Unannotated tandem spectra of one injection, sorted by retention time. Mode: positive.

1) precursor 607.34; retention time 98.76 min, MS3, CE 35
495.3091:30 551.4000:100

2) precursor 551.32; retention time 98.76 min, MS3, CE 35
439.1340:2 495.3091:100

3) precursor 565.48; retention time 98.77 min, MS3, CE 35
245.2967:100 253.2651:88 262.7825:34 281.3699:27

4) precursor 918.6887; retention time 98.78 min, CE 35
246.8962:1 551.5483:4 557.4399:1 558.4753:2 576.6335:58 577.5928:1 594.0766:15 605.9437:2 639.5167:1 661.3334:2 715.6657:2 738.3884:11 743.4570:2 783.8629:1 791.8105:2 829.7228:2 830.5543:2 873.8080:2 886.5836:4 900.0290:23 900.7005:100

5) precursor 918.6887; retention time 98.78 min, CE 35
507.1371:6 552.2332:3 559.3597:4 576.6158:26 577.5971:21 578.2497:2 580.8759:8 594.3280:10 637.3918:3 756.7427:16 778.2620:4 802.1849:3 819.6662:4 821.3599:3 831.5870:3 832.4075:4 868.4643:4 873.8482:5 875.8793:5 891.5996:2 900.7449:100 901.7372:10

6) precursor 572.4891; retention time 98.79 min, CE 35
299.3154:26 327.2426:61 355.2758:8 383.4261:32 411.3723:22 423.2694:4 439.4837:100 467.5089:5 554.2932:1

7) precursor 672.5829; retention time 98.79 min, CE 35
254.2050:3 287.0412:2 313.2724:10 356.3044:15 357.4095:23 383.4656:4 384.7021:10 385.3820:6 398.3036:15 413.3572:5 418.9888:4 426.3327:10 427.3300:5 447.2627:2 465.7996:2 467.7408:3 477.1741:4 495.4377:2 502.9706:5 522.9307:9 523.8113:3 538.3348:3 539.4720:6 542.5172:2 545.3027:2 565.6626:6 566.6190:37 567.6194:33 568.3229:2 602.6235:2 609.0612:7 636.2983:9 637.4023:17 640.9779:3 654.0704:27 655.2040:100

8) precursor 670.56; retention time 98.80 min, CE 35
355.3849:19 383.4146:14 397.2920:43 411.4242:3 425.4475:22 437.2713:1 465.4113:2 494.2524:2 537.5229:16 558.2652:1 565.5112:100 566.1151:2 621.5575:1 652.7247:28 653.3452:26

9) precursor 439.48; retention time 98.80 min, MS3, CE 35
126.9950:12 137.1088:15 139.0311:5 151.0115:35 155.0206:66 165.1677:3 183.1324:29 211.0024:100 221.4003:14 239.1560:14 267.3550:5 409.1423:2

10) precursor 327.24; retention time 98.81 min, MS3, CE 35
94.6484:22 98.8757:35 137.1000:18 154.8605:100 173.3063:13

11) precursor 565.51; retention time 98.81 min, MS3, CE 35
161.1658:6 165.0689:21 179.0477:14 183.0408:12 184.8137:9 189.1863:16 193.3244:10 207.1414:7 217.2010:10 221.2946:3 225.0266:5 235.2781:28 245.2708:100 253.1512:66 263.5142:51 269.1187:7 271.1447:4 281.0114:77 285.0575:3 337.4040:8

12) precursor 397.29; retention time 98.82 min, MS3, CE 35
133.2010:5 142.9110:6 151.2541:3 152.9116:9 163.2599:3 165.3487:8 168.9755:2 177.1382:10 179.1747:12 189.1633:20 193.1268:9 197.1093:9 201.0532:2 217.2433:20 225.1689:3 235.3088:18 242.8313:3 253.2918:100 271.2603:25 281.1502:6

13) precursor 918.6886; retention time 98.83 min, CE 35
519.4408:3 534.3717:2 558.8688:3 568.6399:2 576.5149:31 594.1863:5 600.4611:1 649.7892:1 679.5607:2 738.6610:1 812.6276:1 830.8563:1 848.1199:2 873.7287:3 900.6028:100

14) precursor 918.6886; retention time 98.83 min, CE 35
443.1899:3 576.4250:28 577.5977:31 594.2692:6 623.2302:2 684.6768:4 718.5796:2 739.1752:15 756.3068:4 793.6818:2 833.9677:6 876.7162:4 900.5453:77 901.7020:100

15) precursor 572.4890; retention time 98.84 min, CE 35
299.1919:19 327.2862:51 355.3317:9 383.3112:28 411.3663:18 423.4418:3 439.4903:100 467.4822:4 554.1738:2

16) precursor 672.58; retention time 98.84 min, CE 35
224.7569:3 234.0538:4 287.1838:10 341.2272:3 351.4048:3 355.2210:6 356.4250:15 373.2833:4 384.4733:4 397.3302:10 398.4402:26 417.3620:3 425.4004:16 459.2623:3 463.2526:8 464.2333:3 492.7817:2 509.9176:2 521.6729:3 523.0630:8 538.3895:7 539.3014:7 565.6812:12 566.4423:65 567.5894:81 569.6359:5 598.5700:2 605.4520:2 612.5630:4 623.6934:4 637.1679:13 637.8229:3 640.2684:4 641.2713:10 653.8826:53 655.1342:100

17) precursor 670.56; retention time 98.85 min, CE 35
225.2794:1 229.1478:1 355.2645:15 383.3641:28 397.3665:21 425.3505:33 537.5380:17 565.6171:100 593.8116:1 634.4658:2 635.3981:2 652.0717:1 653.1132:59

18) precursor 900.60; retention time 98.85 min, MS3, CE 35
264.0230:12 558.3970:85 560.8018:100 576.7725:95 864.8856:26

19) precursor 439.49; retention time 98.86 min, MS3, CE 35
126.9036:17 135.0458:4 136.3670:5 137.0738:8 154.8804:57 183.2346:2 193.2141:3 200.7143:3 211.0849:100 221.0195:20 228.9898:2 239.2384:18

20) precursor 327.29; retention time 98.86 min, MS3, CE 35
95.0345:16 98.9194:37 108.9131:7 116.9121:3 137.1339:5 154.9903:100 173.3817:7 183.1529:23 189.7092:3

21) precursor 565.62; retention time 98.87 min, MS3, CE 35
163.0792:18 188.8602:19 204.9967:7 207.1295:15 211.0105:18 216.9366:13 221.1463:12 234.9499:22 245.2960:72 253.1527:37 263.3075:100 270.9110:6 281.3160:47 299.0529:11 322.1904:12

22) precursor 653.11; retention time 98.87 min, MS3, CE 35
356.3806:78 603.4483:100

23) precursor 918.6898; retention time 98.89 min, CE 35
576.6010:36 594.4640:8 646.9228:2 661.3110:2 738.7092:4 755.9337:3 802.3926:1 847.0944:2 855.8112:1 872.0091:2 882.6390:2 900.5497:100 901.2351:2

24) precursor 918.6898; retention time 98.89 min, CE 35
353.0833:2 373.2468:4 451.3926:11 552.9165:13 576.6416:57 577.7881:33 594.1189:12 598.2305:11 599.3080:15 624.7844:4 628.3036:17 667.2748:4 668.0533:8 708.8508:8 788.5765:4 831.7650:15 850.7455:2 878.7960:2 900.6462:82 901.6502:100

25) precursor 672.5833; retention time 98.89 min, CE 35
235.2519:11 265.2682:4 311.3242:4 355.4344:30 356.4337:3 357.3974:8 369.3011:3 383.2670:13 384.4203:8 385.4150:7 397.3940:20 398.4839:47 411.1692:7 413.2607:4 420.5044:7 426.3032:18 427.5037:7 461.2208:6 463.1030:5 507.2490:5 538.4996:22 539.3215:11 551.8688:6 553.7336:6 565.7993:22 566.5762:97 567.5285:44 568.2775:12 611.8286:3 623.4597:13 636.5192:14 637.1562:10 641.5556:4 653.9265:91 654.9240:100 655.5467:57

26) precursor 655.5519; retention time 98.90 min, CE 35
242.8962:9 249.0549:17 367.3414:4 445.3881:25 480.2622:7 535.8698:3 539.4983:14 549.2110:15 550.8984:5 566.5810:4 567.3312:11 585.6061:10 597.4581:6 601.4749:5 612.6089:8 637.3809:100 638.9401:8

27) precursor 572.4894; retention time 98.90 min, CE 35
299.2432:31 300.3087:7 327.2785:60 328.3989:10 355.2255:7 356.2961:2 383.3351:33 384.3254:8 411.3915:23 423.3331:3 424.4575:2 439.3893:100 440.5096:33 467.5627:6 554.6675:1

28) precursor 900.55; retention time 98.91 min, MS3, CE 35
340.4661:9 379.9078:24 558.4834:100 560.6920:18 573.5912:12 576.3414:22 667.0131:14 739.0408:13 882.8331:22

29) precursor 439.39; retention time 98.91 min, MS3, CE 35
126.4661:3 127.0896:6 137.0822:6 149.2764:6 151.1812:3 154.3725:15 155.0596:100 182.6880:6 183.2978:9 211.0805:100 239.1373:56 267.3418:2 285.2664:3

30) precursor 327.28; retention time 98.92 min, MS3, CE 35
94.9953:7 98.9214:16 108.9784:5 137.2438:2 155.0076:100 164.3758:1 182.9543:7

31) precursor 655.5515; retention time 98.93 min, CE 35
223.2129:9 330.8702:4 373.2705:8 383.1516:8 389.2263:14 403.3411:10 409.2797:13 426.9462:12 483.4055:6 523.1027:6 535.5631:8 536.1774:20 605.9100:6 636.7861:27 637.7272:100

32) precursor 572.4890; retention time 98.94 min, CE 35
299.2339:33 300.3572:5 313.2042:1 327.2991:62 328.3298:10 355.3782:7 356.2330:2 383.3494:30 411.4005:26 412.3400:7 423.4427:5 424.5147:2 439.4387:100 440.4704:31 467.5119:6 468.4570:2

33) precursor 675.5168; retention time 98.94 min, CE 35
265.1869:4 284.3165:1 293.2384:18 321.2189:31 354.4274:2 355.3728:2 413.4536:1 419.3738:23 447.3284:25 447.9445:1 543.5098:1 559.6036:13 570.7658:2 587.5510:100 588.7063:10 615.7175:2 617.9133:2 657.7271:8

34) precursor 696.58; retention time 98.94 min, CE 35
257.3062:1 381.3646:5 383.2402:5 397.3596:18 409.3348:7 412.3875:1 425.4113:9 437.4636:2 439.7668:1 440.5400:2 451.3373:6 453.5272:1 479.5587:4 496.4622:2 507.5584:3 524.5904:1 535.3024:5 563.6473:11 577.7299:1 589.8272:1 591.5422:26 608.2089:4 609.3300:7 628.6370:1 631.6067:2 651.4106:1 664.5694:33 665.3975:100 666.0607:1 677.7342:3 678.7725:4 679.4758:12

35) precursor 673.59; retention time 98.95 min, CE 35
245.0735:9 269.0379:7 327.3565:8 355.6620:18 367.0844:6 369.6835:24 375.8732:10 383.3412:47 385.4103:12 391.1907:9 398.7315:38 399.7853:14 400.4174:19 417.1481:26 426.2397:17 439.0710:6 445.3282:99 447.3956:12 473.3988:15 511.5436:13 521.3487:10 528.6811:7 529.5679:17 539.0633:7 540.4077:8 557.3975:62 562.6795:8 566.6584:22 567.6348:51 568.5889:62 569.6045:6 585.4138:18 613.6559:9 629.4468:11 655.9643:100 656.6270:43

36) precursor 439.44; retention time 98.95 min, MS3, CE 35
126.0837:9 126.7910:64 137.1808:62 155.1023:97 165.2013:7 179.2928:13 182.8427:15 193.0840:7 211.0936:100 239.0726:53 313.2734:15

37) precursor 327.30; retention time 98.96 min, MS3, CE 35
95.1146:8 98.8963:18 109.0594:2 137.0924:16 155.0283:100 172.8936:3 183.1001:4 195.6475:2 229.0690:1

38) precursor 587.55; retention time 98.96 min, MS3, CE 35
275.4935:8 321.3306:100 361.4097:87 377.3875:11 414.4333:15 531.5453:33

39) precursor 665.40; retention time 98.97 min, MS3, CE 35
496.4039:2 497.5785:4 551.4775:2 552.4153:14 553.2971:21 608.2947:15 609.3101:100 610.0158:2

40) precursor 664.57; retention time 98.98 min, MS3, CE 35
495.2973:1 530.1965:6 551.4136:7 552.4498:30 608.4393:100

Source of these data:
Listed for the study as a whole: food metagenome, blank sample
Acquired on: LTQ-FT (Thermo Fisher Scientific)
Sample: organism: food metagenome; food: Cheese (Parmesan)
Study: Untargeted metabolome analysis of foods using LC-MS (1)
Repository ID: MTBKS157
